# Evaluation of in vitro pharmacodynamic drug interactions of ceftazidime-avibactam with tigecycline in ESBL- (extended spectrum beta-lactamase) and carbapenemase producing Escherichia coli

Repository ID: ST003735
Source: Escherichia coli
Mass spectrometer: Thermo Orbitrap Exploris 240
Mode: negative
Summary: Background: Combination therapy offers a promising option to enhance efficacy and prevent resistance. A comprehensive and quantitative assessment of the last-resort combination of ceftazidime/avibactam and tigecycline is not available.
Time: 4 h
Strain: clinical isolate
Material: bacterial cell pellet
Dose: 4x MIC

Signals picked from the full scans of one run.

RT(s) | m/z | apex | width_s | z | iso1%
95 | 327.1640 | 2.8e5 | 2 | - | -
95 | 215.1654 | 2.8e5 | 8 | - | -
95 | 285.1345 | 2.7e5 | 3 | - | -
95 | 202.0737 | 2.4e5 | 5 | - | -
95 | 159.0315 | 1.8e5 | 5 | - | -
95 | 256.1921 | 1.8e5 | 4 | - | -
95 | 96.0092 | 1.6e5 | 17 | - | -
95 | 76.4998 | 1.4e5 | 3 | - | -
95 | 254.1161 | 1.2e5 | 2 | - | -
96 | 112.9857 | 2.3e6 | 2 | - | -
96 | 686.4762 | 2.3e6 | 3 | 1 | 58
96 | 114.9365 | 1.8e6 | 3 | - | -
96 | 269.1397 | 1.7e6 | 3 | 1 | 13
96 | 660.4610 | 1.4e6 | 3 | 1 | 45
96 | 459.2062 | 1.0e6 | 2 | - | -
96 | 116.9347 | 9.6e5 | 2 | - | -
96 | 728.5234 | 9.4e5 | 2 | 1 | 45
96 | 181.0179 | 8.6e5 | 2 | - | -
96 | 691.5128 | 7.7e5 | 2 | - | -
96 | 197.0821 | 6.2e5 | 2 | - | -
96 | 700.4867 | 5.7e5 | 21 | - | -
96 | 221.1186 | 5.3e5 | 3 | - | -
96 | 701.4931 | 5.0e5 | 22 | - | -
96 | 275.1403 | 5.0e5 | 3 | - | -
96 | 201.1499 | 4.9e5 | 3 | - | -
96 | 196.9722 | 4.9e5 | 3 | - | -
96 | 206.9600 | 4.6e5 | 2 | - | -
96 | 130.9314 | 4.4e5 | 2 | - | -
96 | 499.2374 | 4.2e5 | 2 | - | -
96 | 229.1447 | 4.1e5 | 2 | - | -
96 | 379.2166 | 4.0e5 | 4 | - | -
96 | 267.0909 | 3.9e5 | 3 | - | -
96 | 257.1397 | 3.7e5 | 3 | - | -
96 | 79.3906 | 3.2e5 | 2 | - | -
96 | 201.1134 | 3.1e5 | 4 | - | -
96 | 241.1448 | 3.1e5 | 13 | - | -
96 | 183.1392 | 2.8e5 | 2 | - | -
96 | 211.1342 | 2.7e5 | 5 | - | -
96 | 676.4924 | 2.7e5 | 2 | - | -
96 | 730.5400 | 2.6e5 | 3 | 1 | 71
96 | 327.1815 | 2.5e5 | 2 | - | -
96 | 237.0805 | 2.5e5 | 3 | - | -
96 | 143.0716 | 2.3e5 | 8 | - | -
96 | 299.1613 | 2.3e5 | 4 | - | -
96 | 325.1662 | 2.2e5 | 3 | - | -
96 | 162.0788 | 2.1e5 | 7 | - | -
96 | 245.1396 | 1.9e5 | 4 | - | -
96 | 256.1556 | 1.9e5 | 2 | - | -
96 | 243.1604 | 1.8e5 | 4 | - | -
96 | 225.1498 | 1.8e5 | 4 | - | -
96 | 287.2231 | 1.7e5 | 3 | - | -
96 | 740.5235 | 1.7e5 | 3 | - | -
96 | 193.0874 | 1.6e5 | 2 | - | -
96 | 259.1917 | 1.6e5 | 2 | - | -
96 | 197.1185 | 1.1e5 | 9 | - | -
96 | 285.2073 | 1.0e5 | 8 | - | -
96 | 420.7449 | 2.2e6 | 4 | - | -
96 | 214.8332 | 1.6e6 | 2 | - | -
96 | 173.1185 | 1.6e6 | 3 | - | -
96 | 123.9022 | 1.5e6 | 3 | - | -
96 | 200.0931 | 1.4e6 | 2 | 1 | 11
96 | 85.0296 | 1.4e6 | 2 | - | -
96 | 212.8350 | 1.4e6 | 2 | - | -
96 | 163.0767 | 1.3e6 | 2 | - | -
96 | 228.1607 | 1.2e6 | 4 | 1 | 14
96 | 187.1342 | 1.1e6 | 2 | - | -
96 | 169.0985 | 1.1e6 | 2 | - | -
96 | 194.9740 | 1.1e6 | 3 | - | -
96 | 266.0746 | 9.8e5 | 2 | - | -
96 | 147.9467 | 9.7e5 | 2 | - | -
96 | 371.1175 | 9.1e5 | 2 | - | -
96 | 259.1090 | 8.5e5 | 2 | - | -
96 | 251.0595 | 8.4e5 | 2 | - | -
96 | 227.1291 | 7.8e5 | 2 | - | -
96 | 183.1029 | 7.7e5 | 2 | - | -
96 | 125.9005 | 7.7e5 | 2 | - | -
96 | 216.9945 | 7.5e5 | 2 | - | -
96 | 157.0872 | 7.5e5 | 4 | - | -
96 | 163.0403 | 6.7e5 | 3 | - | -
96 | 277.1229 | 6.4e5 | 2 | - | -
96 | 159.1029 | 5.9e5 | 2 | - | -
96 | 216.8304 | 5.8e5 | 2 | - | -
96 | 149.9449 | 5.3e5 | 2 | - | -
96 | 199.1091 | 4.9e5 | 2 | - | -
96 | 169.0872 | 4.5e5 | 2 | - | -
96 | 125.8992 | 4.3e5 | 3 | - | -
96 | 241.0306 | 4.2e5 | 2 | - | -
96 | 155.0716 | 3.9e5 | 2 | - | -
96 | 199.0978 | 3.9e5 | 4 | - | -
96 | 218.9916 | 3.3e5 | 2 | - | -
96 | 103.9569 | 2.9e5 | 2 | - | -
96 | 356.1041 | 2.9e5 | 2 | - | -
96 | 329.2339 | 2.8e5 | 2 | - | -
96 | 205.0872 | 2.7e5 | 2 | - | -
96 | 215.0928 | 2.7e5 | 2 | - | -
96 | 213.1135 | 2.6e5 | 3 | - | -
96 | 202.0295 | 2.3e5 | 2 | - | -
96 | 321.1014 | 2.3e5 | 2 | - | -
96 | 127.8975 | 2.3e5 | 2 | - | -
96 | 134.0474 | 1.9e5 | 6 | - | -
96 | 203.9397 | 1.5e5 | 13 | - | -
96 | 225.1135 | 1.3e5 | 3 | - | -
96 | 243.1239 | 1.3e5 | 4 | - | -
96 | 239.9703 | 1.1e5 | 10 | - | -
97 | 101.0609 | 1.9e6 | 3 | 1 | 3
97 | 223.7985 | 1.4e6 | 2 | - | -
97 | 221.8007 | 1.1e6 | 2 | - | -
97 | 312.7314 | 9.8e5 | 3 | - | -
97 | 464.2788 | 7.9e5 | 4 | - | -
97 | 225.7961 | 7.1e5 | 4 | - | -
97 | 325.1197 | 6.4e5 | 2 | - | -
97 | 233.0934 | 4.0e5 | 2 | - | -
97 | 227.7938 | 2.1e5 | 2 | - | -
97 | 158.8712 | 1.8e5 | 2 | - | -
97 | 476.2789 | 1.3e5 | 2 | - | -
97 | 180.9570 | 1.3e5 | 2 | - | -
97 | 241.0834 | 4.4e5 | 3 | - | -
97 | 214.1451 | 3.2e5 | 3 | - | -
97 | 277.0599 | 2.3e5 | 2 | - | -
97 | 136.8632 | 1.6e5 | 2 | - | -
98 | 87.0452 | 5.6e5 | 16 | - | -
98 | 153.0672 | 9.4e4 | 3 | - | -
99 | 61.0182 | 2.3e6 | 32 | - | -
99 | 424.2477 | 4.4e5 | 8 | - | -
99 | 136.8919 | 1.4e5 | 8 | - | -
99 | 199.0074 | 1.0e5 | 4 | - | -
99 | 134.8948 | 4.3e5 | 9 | - | -
99 | 285.1126 | 1.6e5 | 3 | - | -
99 | 137.0246 | 1.5e5 | 3 | - | -
99 | 412.3187 | 9.5e4 | 4 | - | -
100 | 93.0347 | 2.2e5 | 6 | - | -
100 | 181.9919 | 8.6e4 | 4 | - | -
101 | 171.0679 | 4.2e5 | 3 | - | -
101 | 186.0788 | 3.1e5 | 3 | - | -
101 | 198.0788 | 2.3e5 | 3 | - | -
101 | 172.0631 | 1.6e5 | 3 | - | -
101 | 173.0835 | 1.6e5 | 4 | - | -
101 | 183.0678 | 1.2e5 | 3 | - | -
101 | 187.0628 | 8.1e4 | 3 | - | -
101 | 188.0944 | 7.7e4 | 4 | - | -
101 | 216.0893 | 7.7e4 | 4 | - | -
101 | 227.1053 | 7.4e4 | 3 | - | -
101 | 641.0907 | 7.2e4 | 276 | - | -
101 | 109.0409 | 1.0e6 | 2 | - | -
101 | 107.0364 | 7.3e5 | 2 | - | -
101 | 132.0569 | 5.9e5 | 2 | - | -
101 | 145.0522 | 5.8e5 | 2 | - | -
101 | 124.0518 | 5.5e5 | 2 | - | -
101 | 92.0255 | 4.8e5 | 2 | - | -
101 | 133.0521 | 4.3e5 | 4 | - | -
101 | 120.0569 | 3.6e5 | 2 | - | -
101 | 118.0412 | 3.5e5 | 2 | - | -
101 | 130.0412 | 3.2e5 | 2 | - | -
101 | 131.0364 | 3.1e5 | 4 | - | -
101 | 65.9986 | 2.9e5 | 2 | - | -
101 | 157.0522 | 2.7e5 | 3 | - | -
101 | 159.0679 | 2.7e5 | 2 | - | -
101 | 123.0566 | 2.3e5 | 2 | - | -
101 | 136.0518 | 2.2e5 | 2 | - | -
101 | 122.0361 | 2.2e5 | 4 | - | -
101 | 147.0678 | 2.1e5 | 4 | - | -
101 | 148.0518 | 2.1e5 | 2 | - | -
101 | 110.0361 | 2.1e5 | 4 | - | -
101 | 105.0460 | 2.0e5 | 2 | - | -
101 | 150.0675 | 2.0e5 | 3 | - | -
101 | 95.0252 | 1.8e5 | 2 | - | -
101 | 66.0098 | 1.7e5 | 2 | - | -
101 | 134.0725 | 1.5e5 | 3 | - | -
101 | 69.0095 | 1.4e5 | 2 | - | -
101 | 96.0568 | 1.3e5 | 3 | - | -
101 | 146.0726 | 1.3e5 | 3 | - | -
101 | 81.0459 | 1.2e5 | 3 | - | -
101 | 108.0569 | 1.0e5 | 3 | - | -
102 | 163.0403 | 6.6e5 | 4 | 1 | 9
102 | 173.8293 | 1.2e5 | 42 | - | -
102 | 335.1173 | 1.1e5 | 4 | - | -
103 | 186.1138 | 3.0e5 | 5 | 1 | 9
103 | 133.9919 | 2.8e5 | 3 | - | -
103 | 112.0171 | 2.6e5 | 3 | - | -
103 | 91.0554 | 1.3e5 | 6 | - | -
103 | 193.0233 | 1.0e5 | 3 | - | -
103 | 182.9889 | 7.2e4 | 68 | - | -
103 | 171.8321 | 3.1e5 | 48 | - | -
104 | 167.8369 | 9.0e5 | 8 | - | -
104 | 141.0171 | 8.9e5 | 9 | - | -
104 | 132.8680 | 8.6e5 | 10 | - | -
104 | 136.8634 | 2.1e5 | 10 | - | -
104 | 208.9186 | 8.6e4 | 4 | - | -
104 | 61.0182 | 2.2e6 | 4 | - | -
104 | 160.9358 | 1.0e5 | 22 | - | -
105 | 328.1689 | 8.2e4 | 39 | - | -
106 | 145.0872 | 8.6e4 | 26 | - | -
106 | 106.0412 | 9.1e5 | 3 | - | -
106 | 167.8369 | 8.4e5 | 6 | - | -
106 | 180.0338 | 4.6e5 | 4 | - | -
107 | 141.0171 | 1.1e6 | 3 | - | -
107 | 285.1458 | 9.0e4 | 6 | - | -
108 | 155.8744 | 4.7e5 | 3 | - | -
108 | 157.8725 | 1.5e5 | 3 | - | -
108 | 159.8697 | 9.7e4 | 3 | - | -
108 | 178.8807 | 8.3e4 | 3 | - | -
109 | 107.0365 | 1.9e5 | 5 | - | -
109 | 107.0446 | 1.6e5 | 3 | - | -
109 | 132.0569 | 1.4e5 | 7 | - | -
109 | 130.0413 | 1.2e5 | 6 | - | -
109 | 157.0524 | 1.1e5 | 3 | - | -
109 | 133.0522 | 1.1e5 | 5 | - | -
109 | 181.0179 | 9.1e4 | 3 | - | -
109 | 131.0364 | 8.8e4 | 6 | - | -
109 | 171.0680 | 8.3e4 | 9 | - | -
109 | 159.0678 | 7.6e4 | 3 | - | -
109 | 335.1173 | 7.5e4 | 4 | - | -
109 | 233.1046 | 2.5e5 | 4 | 1 | 8
110 | 145.0523 | 1.1e5 | 6 | - | -
112 | 171.0124 | 4.6e5 | 4 | 1 | 7
112 | 271.1666 | 1.4e5 | 7 | - | -
112 | 267.0923 | 1.2e5 | 6 | - | -
112 | 100.9338 | 1.6e5 | 7 | - | -
112 | 263.0442 | 1.5e5 | 4 | - | -
112 | 277.1560 | 1.4e5 | 7 | 1 | 15
113 | 141.0171 | 1.1e6 | 7 | - | -
113 | 132.8680 | 9.0e5 | 8 | - | -
113 | 235.1215 | 9.5e4 | 24 | - | -
113 | 130.9444 | 9.1e4 | 7 | - | -
113 | 210.9318 | 8.8e4 | 39 | - | -
114 | 106.0412 | 1.4e6 | 2 | - | -
114 | 203.0353 | 2.8e5 | 3 | 1 | 12
115 | 61.0182 | 2.2e6 | 2 | - | -
115 | 253.2175 | 9.3e5 | 117 | 1 | 19
115 | 267.2332 | 3.3e5 | 120 | - | -
115 | 214.1451 | 1.5e5 | 7 | 1 | 13
116 | 132.8680 | 9.0e5 | 13 | - | -
116 | 329.1530 | 2.1e5 | 36 | 1 | 16
116 | 61.0182 | 2.2e6 | 4 | - | -
116 | 378.1623 | 1.3e5 | 35 | - | -
117 | 136.8634 | 2.4e5 | 9 | - | -
117 | 342.2403 | 9.8e5 | 8 | 1 | 17
117 | 378.2173 | 5.8e5 | 8 | 1 | 19
117 | 405.2362 | 3.9e5 | 8 | 1 | 23
117 | 208.9348 | 2.2e5 | 39 | - | -
118 | 286.9122 | 8.6e4 | 38 | - | -
118 | 377.1687 | 7.3e4 | 26 | - | -
119 | 134.8651 | 4.6e5 | 70 | - | -
119 | 232.9249 | 1.4e5 | 40 | - | -
120 | 106.0412 | 1.4e6 | 4 | - | -
120 | 65.0146 | 5.5e5 | 6 | - | -
120 | 340.1883 | 4.7e5 | 37 | - | -
120 | 376.1652 | 3.7e5 | 38 | - | -
121 | 61.0182 | 2.1e6 | 4 | - | -
121 | 157.0522 | 8.5e4 | 2 | - | -
121 | 163.0628 | 7.8e4 | 4 | - | -
122 | 61.0182 | 2.1e6 | 7 | - | -
122 | 141.0171 | 1.2e6 | 18 | - | -
123 | 136.8634 | 2.3e5 | 4 | - | -
124 | 320.0739 | 1.3e5 | 6 | - | -
124 | 106.0412 | 2.1e6 | 2 | 1 | 4
124 | 107.0365 | 1.5e5 | 3 | - | -
124 | 293.0549 | 1.3e5 | 5 | - | -
124 | 179.0384 | 1.3e5 | 31 | - | -
124 | 277.1560 | 1.2e5 | 6 | 1 | 14
124 | 145.0522 | 1.0e5 | 2 | - | -
125 | 171.0680 | 1.2e5 | 6 | - | -
125 | 132.0569 | 1.0e5 | 3 | - | -
125 | 186.0788 | 7.3e4 | 6 | - | -
128 | 236.9531 | 9.2e4 | 44 | - | -
128 | 182.9217 | 9.0e4 | 49 | - | -
128 | 341.1916 | 8.2e4 | 38 | - | -
129 | 106.0412 | 1.7e6 | 4 | 1 | 5
129 | 169.8339 | 7.8e5 | 48 | - | -
129 | 167.8369 | 7.7e5 | 16 | - | -
129 | 83.0252 | 6.5e5 | 18 | 1 | 4
129 | 354.2041 | 2.9e5 | 7 | 1 | 21
129 | 143.0716 | 1.9e5 | 9 | - | -
129 | 107.0365 | 1.2e5 | 4 | - | -
129 | 145.0522 | 8.8e4 | 5 | - | -
129 | 65.9986 | 7.5e4 | 3 | - | -
129 | 61.0182 | 2.1e6 | 8 | - | -
129 | 417.1999 | 3.6e5 | 6 | 1 | 16
130 | 124.9916 | 4.7e5 | 4 | - | -
130 | 136.8634 | 2.2e5 | 18 | - | -
130 | 392.1781 | 9.6e4 | 7 | - | -
130 | 194.8559 | 9.6e4 | 43 | - | -
131 | 390.1810 | 3.0e5 | 6 | - | -
131 | 115.0402 | 5.0e5 | 24 | - | -
131 | 356.1722 | 3.0e5 | 40 | 1 | 22
131 | 172.8303 | 1.5e5 | 34 | - | -
131 | 248.0803 | 1.4e5 | 16 | - | -
132 | 403.1842 | 3.3e5 | 36 | 1 | 18
132 | 194.9061 | 3.1e5 | 44 | - | -
132 | 180.9238 | 2.2e5 | 53 | - | -
132 | 165.0229 | 8.7e4 | 6 | - | -
133 | 61.0182 | 2.1e6 | 12 | - | -
134 | 263.1403 | 9.8e4 | 7 | 1 | 17
134 | 106.0412 | 1.5e6 | 2 | - | -
134 | 126.9531 | 6.1e5 | 4 | - | -
135 | 355.1882 | 9.4e4 | 39 | 1 | 17
136 | 61.0182 | 2.1e6 | 4 | - | -
136 | 115.0402 | 1.5e6 | 6 | 1 | 5
137 | 171.0680 | 1.6e5 | 3 | - | -
137 | 213.0896 | 9.3e4 | 3 | - | -
137 | 172.0631 | 9.0e4 | 3 | - | -
137 | 198.0788 | 8.7e4 | 4 | - | -
138 | 65.0146 | 5.2e5 | 8 | - | -
138 | 145.0522 | 1.4e5 | 4 | - | -
138 | 107.0446 | 1.3e5 | 4 | - | -
138 | 107.0365 | 1.3e5 | 4 | - | -
138 | 132.0569 | 1.0e5 | 4 | - | -
138 | 197.0432 | 8.1e4 | 9 | - | -
138 | 130.0412 | 7.6e4 | 4 | - | -
138 | 203.9397 | 1.4e5 | 5 | - | -
138 | 60.0174 | 1.1e5 | 4 | - | -
139 | 146.9662 | 5.1e5 | 28 | - | -
139 | 171.0680 | 2.1e5 | 2 | - | -
139 | 186.0788 | 1.4e5 | 3 | - | -
139 | 157.0521 | 1.3e5 | 3 | - | -
139 | 159.0679 | 1.2e5 | 2 | - | -
139 | 163.0628 | 9.9e4 | 5 | - | -
139 | 198.0787 | 9.1e4 | 4 | - | -
139 | 194.9739 | 8.4e4 | 6 | - | -
139 | 213.0898 | 8.4e4 | 3 | - | -
139 | 172.0631 | 7.4e4 | 3 | - | -
140 | 61.0182 | 2.1e6 | 2 | - | -
140 | 233.1047 | 9.7e4 | 7 | - | -
141 | 134.0474 | 4.0e5 | 8 | - | -
141 | 167.8369 | 6.6e5 | 8 | - | -
141 | 243.1716 | 5.7e5 | 9 | 1 | 12
142 | 65.0146 | 3.9e5 | 3 | - | -
142 | 131.0716 | 2.7e5 | 25 | 1 | 9
143 | 61.0182 | 2.1e6 | 7 | - | -
143 | 106.0412 | 1.3e6 | 3 | - | -
143 | 372.1606 | 8.3e4 | 5 | 1 | 22
143 | 82.9542 | 2.1e6 | 2 | - | -
143 | 302.0664 | 7.8e4 | 11 | 1 | 24
144 | 84.9512 | 1.6e6 | 3 | - | -
144 | 179.0384 | 1.4e5 | 71 | - | -
146 | 167.9319 | 5.8e5 | 5 | - | -
146 | 65.0146 | 4.1e5 | 9 | - | -
146 | 456.1220 | 1.3e5 | 6 | 1 | 24
146 | 326.1110 | 1.0e5 | 8 | 1 | 15
147 | 424.1500 | 4.8e5 | 7 | 1 | 17
147 | 377.1379 | 1.5e5 | 6 | 1 | 14
147 | 366.9839 | 1.3e5 | 4 | - | -
147 | 166.9158 | 1.2e5 | 4 | - | -
147 | 204.8716 | 1.2e5 | 4 | - | -
147 | 206.8687 | 8.2e4 | 4 | - | -
148 | 61.0182 | 2.2e6 | 11 | - | -
148 | 188.8977 | 1.3e6 | 4 | - | -
148 | 190.8948 | 8.5e5 | 4 | - | -
148 | 192.8918 | 1.4e5 | 4 | - | -
148 | 368.9809 | 1.2e5 | 3 | - | -
148 | 224.9689 | 9.7e4 | 4 | - | -
148 | 168.9129 | 9.2e4 | 4 | - | -
149 | 84.9513 | 2.3e6 | 5 | - | -
149 | 61.0181 | 2.1e6 | 3 | - | -
149 | 169.9290 | 2.0e5 | 8 | - | -
150 | 167.8369 | 5.7e5 | 3 | - | -
150 | 133.9919 | 4.3e5 | 3 | - | -
151 | 141.0171 | 1.1e6 | 6 | - | -
151 | 73.0296 | 1.0e6 | 9 | - | -
151 | 107.0446 | 7.4e4 | 3 | - | -
152 | 208.9349 | 1.5e5 | 35 | - | -
152 | 374.1730 | 9.0e4 | 6 | - | -
153 | 133.9919 | 9.0e5 | 4 | 1 | 4
154 | 61.0183 | 2.0e6 | 2 | - | -
154 | 141.0171 | 1.2e6 | 28 | - | -
155 | 167.8369 | 5.9e5 | 10 | - | -
155 | 83.0252 | 5.1e5 | 20 | - | -
155 | 132.0569 | 8.2e4 | 3 | - | -
156 | 61.0182 | 2.1e6 | 8 | - | -
156 | 65.0146 | 4.4e5 | 9 | - | -
156 | 170.8335 | 3.0e5 | 14 | - | -
156 | 116.9287 | 2.4e5 | 37 | - | -
156 | 107.0365 | 1.0e5 | 3 | - | -
156 | 145.0522 | 8.2e4 | 3 | - | -
157 | 168.8365 | 2.1e5 | 14 | - | -
157 | 236.9531 | 9.3e4 | 21 | - | -
158 | 73.0296 | 1.0e6 | 7 | - | -
158 | 194.9061 | 3.1e5 | 16 | - | -
159 | 94.9951 | 2.1e5 | 6 | - | -
159 | 136.8634 | 2.0e5 | 11 | - | -
159 | 329.1530 | 1.0e5 | 34 | - | -
159 | 263.1403 | 8.7e4 | 7 | - | -
160 | 172.8303 | 1.5e5 | 14 | 1 | 13
161 | 202.1087 | 9.5e4 | 10 | 1 | 10
163 | 157.1236 | 2.2e5 | 135 | - | -
164 | 171.0680 | 1.2e5 | 2 | - | -
164 | 198.0787 | 7.8e4 | 5 | - | -
166 | 306.0582 | 2.1e6 | 8 | 1 | 10
166 | 243.0624 | 1.2e6 | 8 | 1 | 9
166 | 340.1882 | 1.1e6 | 9 | 1 | 16
166 | 121.0296 | 1.0e6 | 5 | - | -
166 | 403.1841 | 7.6e5 | 9 | 1 | 18
166 | 106.0412 | 3.2e5 | 2 | - | -
166 | 220.0090 | 2.6e5 | 11 | - | -
166 | 136.8634 | 2.3e5 | 7 | - | -
166 | 279.0391 | 1.5e6 | 8 | 1 | 9
166 | 132.8680 | 8.9e5 | 13 | - | -
166 | 376.1652 | 4.8e5 | 11 | 1 | 17
167 | 293.0520 | 3.4e5 | 8 | 1 | 12
167 | 217.0345 | 1.1e5 | 11 | - | -
